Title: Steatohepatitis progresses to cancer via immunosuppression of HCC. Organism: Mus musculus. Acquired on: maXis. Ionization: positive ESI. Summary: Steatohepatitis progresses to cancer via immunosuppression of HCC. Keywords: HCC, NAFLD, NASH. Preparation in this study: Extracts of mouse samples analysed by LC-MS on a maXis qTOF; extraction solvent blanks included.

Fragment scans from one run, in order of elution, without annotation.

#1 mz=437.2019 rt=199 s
86.0966|191;
119.0716|156;
124.0639|191;
124.1109|156;
141.0582|166;
149.0567|256;
157.0990|196;
177.0991|281;
192.1048|176;
197.0942|151;
229.0694|291;
242.1099|206;
249.1294|176;
256.0978|176;
267.1055|166;
275.1745|166;
292.2061|191;
296.0387|156;
298.1847|171;
303.1742|301;
325.1311|166;
332.0847|206;
333.1294|176;
343.1695|261;
352.1937|171;
359.2117|221;
399.2660|166;
401.2291|171;
417.1631|191;
418.2642|216;
434.2044|156;
435.1205|156;
435.1959|336;
435.2256|326;
435.2643|356;
437.2077|999

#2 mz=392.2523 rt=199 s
86.0956|871;
120.0806|728;
121.0824|194;
126.0900|143;
132.0880|166;
149.0219|209;
159.0942|236;
165.1321|155;
199.1841|228;
211.1308|368;
213.1248|492;
222.1062|147;
227.1752|383;
228.1851|159;
233.1131|151;
233.1618|453;
249.0699|147;
258.1759|155;
261.1614|999;
279.1806|325;
280.1761|163;
288.8213|159;
321.6751|170;
347.0238|182;
347.0921|182;
354.2003|194;
358.1693|147;
373.1930|170;
375.1139|151;
376.1931|232;
377.2120|186;
384.2343|240;
390.1197|178;
390.2184|395;
390.6761|147;
392.2476|647

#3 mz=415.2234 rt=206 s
86.0948|62;
110.0763|57;
120.0811|112;
121.0680|107;
129.1039|59;
131.0485|73;
137.0585|79;
147.1102|54;
150.0682|55;
159.0824|86;
179.0687|76;
206.1171|62;
220.1362|153;
223.1370|51;
233.0798|99;
237.1616|373;
249.1515|96;
250.1441|129;
252.1739|61;
267.1692|153;
275.1633|58;
285.2048|66;
328.6506|52;
343.0993|59;
360.2558|65;
369.1089|78;
387.0693|71;
394.2541|58;
395.1696|58;
398.2000|57;
402.0002|52;
406.0323|51;
413.1746|81;
413.2512|180;
413.3058|79;
415.2200|999

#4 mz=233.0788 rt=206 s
93.0389|98;
93.0662|95;
95.0881|114;
99.0464|83;
107.0824|117;
110.0702|106;
122.1012|87;
123.0407|68;
146.0943|98;
149.0967|76;
153.0878|117;
156.0750|125;
161.0823|53;
161.1341|125;
163.1140|72;
172.0493|79;
178.0731|72;
187.1361|42;
188.1450|79;
190.0514|95;
191.0609|68;
192.0495|72;
192.9466|72;
202.0287|125;
204.0832|102;
211.0368|114;
215.1052|129;
215.1324|95;
217.0254|76;
233.0802|999

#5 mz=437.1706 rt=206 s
105.0824|184;
106.0658|211;
123.1139|243;
133.0751|205;
155.0810|178;
159.1083|216;
165.0293|162;
169.1036|243;
170.0680|205;
177.0804|216;
180.1045|162;
189.1637|162;
197.0893|200;
208.0856|167;
218.0682|205;
260.0707|189;
287.1509|297;
298.2448|194;
303.1806|286;
316.0567|346;
321.0359|205;
325.0900|189;
339.0792|184;
343.1724|167;
344.2155|254;
349.0594|173;
360.3513|189;
366.0881|270;
378.0919|600;
379.0969|221;
409.6606|276;
420.1475|945;
434.2484|303;
434.6678|189;
435.1613|384;
435.2480|999

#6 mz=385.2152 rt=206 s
150.0575|211;
162.0791|130;
163.1215|96;
178.1225|105;
180.1043|96;
183.0039|112;
205.1315|773;
206.1404|304;
219.1532|161;
220.1361|307;
221.1388|152;
223.0701|99;
225.1268|96;
228.9945|112;
235.1494|102;
236.1301|118;
237.1579|534;
255.1302|130;
260.1349|149;
268.1352|112;
273.1312|109;
287.1313|177;
303.1611|171;
325.1473|99;
330.1967|93;
340.1343|102;
345.6655|102;
365.1911|152;
366.1577|118;
367.1752|109;
377.1782|105;
382.7145|124;
383.1183|211;
383.1621|254;
383.2078|797;
385.2169|999

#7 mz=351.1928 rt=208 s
83.0481|110;
84.0807|113;
114.0649|60;
124.0792|106;
136.0751|91;
137.0444|52;
145.1069|61;
161.1040|58;
164.0710|714;
167.1048|56;
176.0694|74;
177.0481|69;
180.0650|76;
182.0809|999;
183.0797|102;
185.1310|113;
199.1409|63;
203.1388|69;
216.1760|63;
220.1254|63;
229.1228|52;
232.0460|56;
240.0894|67;
256.0945|67;
263.1059|54;
271.0667|65;
283.0496|74;
289.2156|71;
306.2224|91;
307.1138|60;
325.1433|61;
332.6814|97;
335.1966|95;
340.2068|60;
349.2020|128;
349.2300|125

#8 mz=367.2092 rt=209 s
86.0955|165;
126.0906|168;
149.0889|120;
168.1043|101;
187.1108|111;
191.0276|181;
203.1356|146;
206.1203|140;
207.0878|105;
208.1358|120;
233.0885|101;
234.1031|105;
241.0792|120;
243.1157|105;
267.0977|117;
267.2319|101;
274.1760|105;
290.1812|111;
298.2160|105;
304.1713|98;
304.2005|187;
312.0406|120;
319.1977|120;
328.2134|197;
333.1656|162;
333.2008|136;
336.8386|98;
342.0674|108;
344.1678|127;
347.1239|174;
347.1833|101;
350.6889|101;
365.1355|127;
365.1635|108;
365.2268|130;
367.2106|999

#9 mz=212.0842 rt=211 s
81.0694|28;
119.9631|32;
121.1015|23;
123.0787|23;
128.0792|29;
133.1006|42;
138.0215|23;
143.9974|80;
148.0776|39;
151.0647|40;
156.0614|31;
159.0630|24;
161.1189|27;
164.0764|27;
165.1521|53;
166.1206|24;
174.1000|41;
179.1495|38;
180.1524|21;
182.0996|32;
187.0052|27;
189.1067|37;
190.0040|21;
190.1669|62;
191.0837|32;
192.0906|30;
193.1478|61;
198.0255|32;
199.0886|33;
200.0885|25;
201.0149|23;
202.1627|23;
203.0797|22;
204.0366|23;
210.1015|38;
212.0840|999

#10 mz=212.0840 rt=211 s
89.0614|28;
95.0833|34;
107.0471|52;
153.0694|26;
155.0535|27;
162.0061|31;
165.1285|42;
166.0554|30;
167.0165|42;
171.0095|31;
171.9990|36;
172.0600|45;
177.1285|48;
183.0885|34;
186.0218|27;
188.1527|30;
191.1078|35;
192.0891|43;
193.0959|39;
195.0939|35;
199.0647|34;
201.0426|30;
201.0957|67;
202.0602|27;
203.0336|27;
205.0134|85;
206.0199|28;
209.0075|28;
212.0826|999

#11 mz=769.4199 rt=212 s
120.0438|36;
177.0532|58;
178.0573|33;
205.0894|33;
220.1382|193;
221.1298|122;
237.1583|283;
238.1662|72;
264.1633|33;
267.0657|34;
307.1874|41;
317.1231|41;
371.1478|51;
378.1898|33;
381.2386|40;
383.1884|81;
384.1482|34;
384.1707|42;
385.2103|999;
386.2141|350;
387.2156|63;
407.1929|339;
408.2014|95;
409.1903|46;
412.0292|34;
448.2289|34;
449.1620|38;
449.2467|38;
490.2739|41;
514.2736|34;
523.0322|44;
582.6642|34;
618.7276|39;
653.0081|34;
689.2126|37;
767.2121|41

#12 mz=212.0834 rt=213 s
79.0547|73;
92.9876|46;
93.0688|55;
105.0682|44;
119.0764|50;
121.0696|73;
130.0387|34;
144.0612|23;
146.0051|27;
150.0900|48;
165.1562|120;
167.0399|57;
168.0613|31;
170.0661|38;
170.0928|40;
174.9910|34;
176.0699|42;
179.1445|57;
182.0563|65;
183.0626|67;
186.0266|32;
187.0129|59;
188.1310|65;
189.1569|48;
192.0936|120;
193.1187|63;
195.0306|38;
199.0608|53;
201.0865|57;
202.1086|88;
205.0183|75;
207.0371|38;
212.0826|999

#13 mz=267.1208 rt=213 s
79.0532|84;
83.0564|79;
105.0687|113;
107.0855|125;
110.0719|109;
120.0848|150;
121.1020|163;
136.0614|150;
148.0831|96;
159.1204|88;
163.0146|109;
165.0561|146;
167.0806|105;
172.0286|142;
173.1201|84;
185.1837|105;
188.0728|105;
197.0369|79;
197.1610|88;
202.1095|100;
204.1750|134;
207.0135|109;
209.9266|88;
218.0089|109;
221.0907|113;
222.1477|88;
224.1590|88;
236.1308|105;
238.1758|209;
242.0741|109;
248.0466|96;
248.0871|88;
248.1407|88;
252.1604|96;
256.1089|88;
267.1214|999

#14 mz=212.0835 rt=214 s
95.0864|40;
100.0779|39;
107.0901|45;
109.0985|52;
121.1029|61;
125.9863|61;
129.1024|37;
143.9999|52;
147.0598|49;
147.9803|47;
148.0558|49;
149.0066|40;
150.0466|40;
153.0500|66;
154.0522|89;
162.0940|68;
164.1371|58;
165.1529|173;
174.0778|39;
174.1284|56;
179.1546|47;
184.0943|42;
187.0050|47;
193.0908|59;
195.1425|51;
201.1047|126;
203.0847|94;
205.0138|54;
210.0899|49;
210.1057|52;
212.0841|999

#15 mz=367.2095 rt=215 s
88.0379|71;
95.0833|41;
104.0703|41;
123.1060|43;
130.0850|60;
130.1003|47;
145.1044|46;
149.0897|74;
157.0501|41;
171.0752|49;
172.0813|44;
184.1300|47;
197.0799|46;
211.0846|47;
211.9126|43;
222.0535|53;
230.0598|53;
236.1591|43;
243.1149|46;
245.1565|65;
259.1347|62;
277.1398|59;
282.1436|63;
283.1540|53;
294.1492|46;
313.8793|63;
314.1887|46;
316.6596|56;
320.2892|50;
334.1628|62;
342.1809|51;
349.1999|50;
350.7644|56;
351.2115|71;
365.1994|116;
367.2071|999

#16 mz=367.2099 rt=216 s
81.0685|75;
95.0847|59;
111.0401|54;
129.0972|52;
130.0670|60;
131.0577|94;
134.0721|52;
135.1139|91;
136.0720|81;
157.1015|52;
163.1278|65;
174.0566|49;
194.1569|57;
205.1578|52;
212.0799|54;
229.1335|55;
232.1123|60;
233.1147|75;
249.1655|62;
261.0031|81;
285.1868|50;
286.6831|52;
318.1723|54;
319.1967|54;
322.1640|50;
327.1859|59;
329.1754|99;
347.1402|60;
347.1803|55;
348.1873|78;
349.2079|101;
351.0899|60;
355.6619|62;
365.1513|68;
365.1968|60;
367.2082|999

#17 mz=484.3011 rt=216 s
109.1023|73;
156.0780|112;
159.1188|103;
182.0794|76;
186.1277|57;
198.0727|52;
201.1163|63;
211.1344|58;
214.0804|54;
230.0879|55;
231.1317|62;
237.0338|71;
272.0867|62;
298.1183|54;
307.1357|82;
309.1143|52;
319.1650|52;
325.1274|54;
337.1340|92;
348.2354|55;
369.2190|62;
414.1936|80;
446.2403|84;
449.2204|90;
450.1602|62;
464.2649|65;
465.7855|60;
466.2883|107;
469.2812|68;
474.7037|54;
475.2276|55;
475.8523|57;
481.2731|74;
482.2249|115;
482.2878|161;
484.2999|999

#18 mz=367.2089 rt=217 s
79.0547|53;
121.0276|51;
122.0910|53;
123.0822|56;
127.0593|53;
135.0764|64;
137.1026|55;
141.0991|58;
161.0538|55;
161.1026|56;
165.0513|51;
165.0970|55;
178.0475|55;
187.1155|51;
205.0761|55;
208.1236|58;
214.1483|62;
232.0430|60;
235.1239|69;
253.1131|56;
277.1435|62;
285.1861|73;
295.1725|80;
303.1686|56;
307.0992|58;
323.1309|58;
329.1139|58;
338.1329|55;
344.1273|62;
347.1496|56;
347.1898|136;
350.1985|91;
365.1931|131;
365.2491|62;
365.6927|56;
367.2072|999

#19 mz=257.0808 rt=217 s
90.9471|112;
97.0674|76;
105.0452|124;
105.0709|152;
107.0411|88;
120.0810|72;
122.0297|124;
123.0412|108;
132.0834|80;
140.0706|72;
145.1078|80;
147.1196|100;
149.0217|84;
163.0408|120;
164.0426|72;
164.1284|92;
167.0666|116;
168.0482|152;
175.0890|128;
182.1178|104;
185.0630|88;
194.0587|80;
202.1394|128;
212.0882|100;
213.0372|128;
224.2849|92;
230.7565|104;
231.0654|80;
233.0587|76;
239.1134|96;
239.1474|96;
240.1082|104;
241.1278|100;
247.0797|120;
255.0708|136;
257.0794|999

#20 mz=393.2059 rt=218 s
84.0816|264;
118.0684|134;
119.0897|130;
132.0842|595;
132.1062|153;
149.0978|108;
153.0527|197;
159.0675|108;
159.0923|159;
160.1122|105;
176.1077|111;
188.0994|108;
203.1759|105;
207.1371|105;
213.1246|999;
235.1371|108;
260.1440|181;
273.1429|181;
277.0799|153;
287.1501|140;
288.1422|159;
289.1240|150;
313.1082|538;
321.2076|105;
321.6753|255;
322.1764|353;
324.1464|181;
337.2474|111;
339.6781|118;
347.2486|124;
355.1185|589;
357.0923|169;
361.2631|115;
380.0972|111;
387.2044|579;
391.2151|200

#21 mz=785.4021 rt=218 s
116.0729|136;
132.0835|604;
133.0858|85;
136.0742|61;
163.0806|46;
187.1394|47;
213.1217|149;
251.1743|46;
260.1402|143;
288.1353|171;
322.1453|47;
326.1726|47;
339.1069|57;
353.0922|48;
380.1529|51;
382.1626|63;
383.1742|50;
387.1587|61;
387.2063|497;
388.2015|52;
399.2048|51;
400.1722|58;
407.2044|50;
432.7392|55;
436.2059|81;
443.1974|47;
467.1957|47;
476.1760|46;
545.3035|63;
573.2819|368;
574.2871|102;
575.3025|94;
598.4791|51;
678.7816|62;
782.6953|83;
785.3965|999

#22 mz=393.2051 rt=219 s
84.0819|139;
116.0696|223;
130.0661|118;
132.0840|999;
133.0882|118;
159.0922|393;
170.0655|100;
173.1001|100;
186.0987|113;
213.1243|472;
260.1287|126;
273.1259|107;
273.1517|184;
281.0805|147;
285.1150|150;
288.1407|223;
291.1157|100;
321.6795|488;
322.6822|150;
326.9957|100;
329.1291|107;
335.6723|129;
336.1761|170;
346.1715|102;
355.0725|150;
355.1188|197;
357.2010|134;
359.2789|123;
370.0925|129;
374.1700|105;
374.2089|107;
375.1148|102;
387.2052|249;
391.1474|136;
391.2043|351;
393.2006|268

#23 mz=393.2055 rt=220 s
132.0832|933;
149.0211|143;
157.1017|143;
158.9590|146;
159.0903|199;
173.0776|196;
187.1483|143;
189.1088|146;
195.1169|146;
205.1199|149;
213.1242|999;
214.1332|242;
219.1404|139;
275.1336|163;
279.1393|143;
287.1493|471;
288.1424|239;
314.1166|159;
320.8125|153;
321.6746|859;
322.1808|458;
333.1666|153;
345.1064|156;
355.1186|411;
355.2521|163;
359.2645|193;
373.1558|143;
373.2030|156;
377.1968|139;
381.6912|156;
387.2079|196;
387.8499|136;
391.1269|163;
391.1575|166;
391.2087|508;
391.2602|236

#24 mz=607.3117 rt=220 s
86.0977|97;
147.1119|100;
211.0893|115;
226.1017|177;
257.1258|120;
259.1412|130;
261.0318|102;
307.1684|100;
331.1676|297;
332.1781|125;
343.1671|432;
344.1767|210;
352.1184|110;
358.1518|227;
359.1612|999;
360.1711|182;
372.1436|137;
419.2197|122;
441.1156|102;
451.2220|102;
452.1769|117;
465.2328|172;
466.2283|427;
467.2361|347;
480.1811|167;
482.2284|115;
483.2348|122;
525.6621|122;
569.1631|105;
589.3083|187;
591.3176|267;
592.3237|190;
604.3499|140;
604.7264|117;
605.3073|122;
607.3049|300

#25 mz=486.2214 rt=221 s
86.1002|89;
116.0668|83;
133.0360|77;
138.0902|356;
140.0707|180;
147.0793|114;
156.0794|81;
159.0873|95;
166.0449|99;
167.1087|81;
175.1207|97;
198.0943|95;
201.1239|112;
221.1481|132;
255.1139|85;
276.1007|91;
284.1154|128;
286.1096|99;
289.1119|101;
293.1961|74;
304.1523|77;
332.1119|81;
345.1425|472;
349.1364|999;
350.1408|145;
371.1380|116;
374.1887|81;
453.2832|79;
469.3326|81;
470.2836|85;
471.2708|91;
472.2793|118;
474.7426|110;
483.2595|87;
484.2275|85;
484.3049|643

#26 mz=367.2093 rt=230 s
84.0823|26;
120.0761|36;
159.1131|41;
167.0392|25;
171.1125|53;
177.0500|30;
177.1391|36;
192.1442|25;
204.1191|30;
209.1678|26;
211.1438|49;
231.1087|39;
245.1278|37;
260.2047|26;
270.0612|33;
288.8316|27;
292.2203|26;
293.1492|30;
305.1823|34;
318.2230|26;
322.7058|35;
329.1708|26;
330.2253|28;
331.1884|39;
333.1786|28;
337.8260|34;
347.0709|27;
347.1841|40;
347.2208|29;
349.1651|28;
351.1866|35;
353.2077|26;
354.6856|26;
365.1396|41;
365.2008|85;
367.2102|999

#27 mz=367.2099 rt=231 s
85.0714|51;
109.1021|67;
110.0561|43;
117.0714|50;
130.0850|46;
135.0907|40;
143.1208|47;
151.0871|50;
155.0820|46;
167.1076|44;
169.0990|46;
184.1093|48;
193.1916|47;
195.1119|54;
200.9589|43;
219.1127|47;
225.8984|40;
232.1406|58;
235.8552|54;
240.0798|61;
241.1221|40;
247.1357|48;
256.1809|61;
259.1217|53;
259.1691|43;
277.1426|53;
285.1950|100;
296.1815|46;
304.1386|46;
315.0785|58;
349.2047|76;
352.2365|50;
365.1502|94;
365.1922|108;
365.2291|67;
367.2090|999

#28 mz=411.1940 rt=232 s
131.0490|148;
136.0646|140;
145.0308|403;
147.0440|514;
165.0678|160;
172.0774|218;
175.0727|173;
177.0560|999;
181.0136|280;
182.1167|345;
199.0283|222;
222.0895|214;
235.0587|358;
235.1438|358;
248.1476|136;
249.1699|214;
252.1720|160;
255.0849|321;
261.1044|156;
265.1538|378;
277.1189|136;
277.1451|148;
289.1882|144;
291.1174|156;
295.1592|304;
308.1725|156;
311.1525|304;
327.1507|177;
343.2112|169;
355.2170|140;
377.2123|173;
391.1897|173;
396.2166|308;
404.7231|395;
409.2221|551;
411.1925|662

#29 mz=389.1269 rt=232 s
86.0561|143;
99.0798|122;
135.0858|143;
143.0866|156;
147.1138|181;
149.0597|312;
149.1039|126;
150.0936|152;
158.0852|122;
161.0620|173;
177.1272|131;
181.0528|160;
184.0721|135;
197.1308|190;
203.0707|274;
247.1705|148;
255.0937|131;
257.1549|194;
263.0606|160;
263.1401|126;
277.1606|152;
293.2257|135;
311.0916|177;
317.1916|152;
324.1345|135;
342.1380|156;
345.1387|181;
353.2386|148;
369.2497|139;
371.1129|999;
371.2569|249;
372.1290|152;
372.2653|274;
373.1285|261;
386.6861|131;
387.1796|405

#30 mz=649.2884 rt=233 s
169.0982|377;
173.1306|258;
179.0518|271;
210.1187|225;
263.1372|225;
305.1441|397;
313.1319|258;
322.6563|232;
323.1640|298;
325.1334|271;
331.1248|245;
338.1190|364;
342.2252|232;
361.1689|271;
371.2221|238;
393.1382|251;
400.1722|337;
408.1954|251;
410.1237|318;
417.1588|225;
418.1839|562;
450.2612|251;
457.1746|238;
461.6780|232;
464.2256|225;
466.2409|238;
476.1844|999;
477.1906|542;
520.2744|218;
577.2692|232;
610.7585|225;
617.2626|390;
623.7204|251;
644.6243|238;
646.2976|364;
647.3262|232
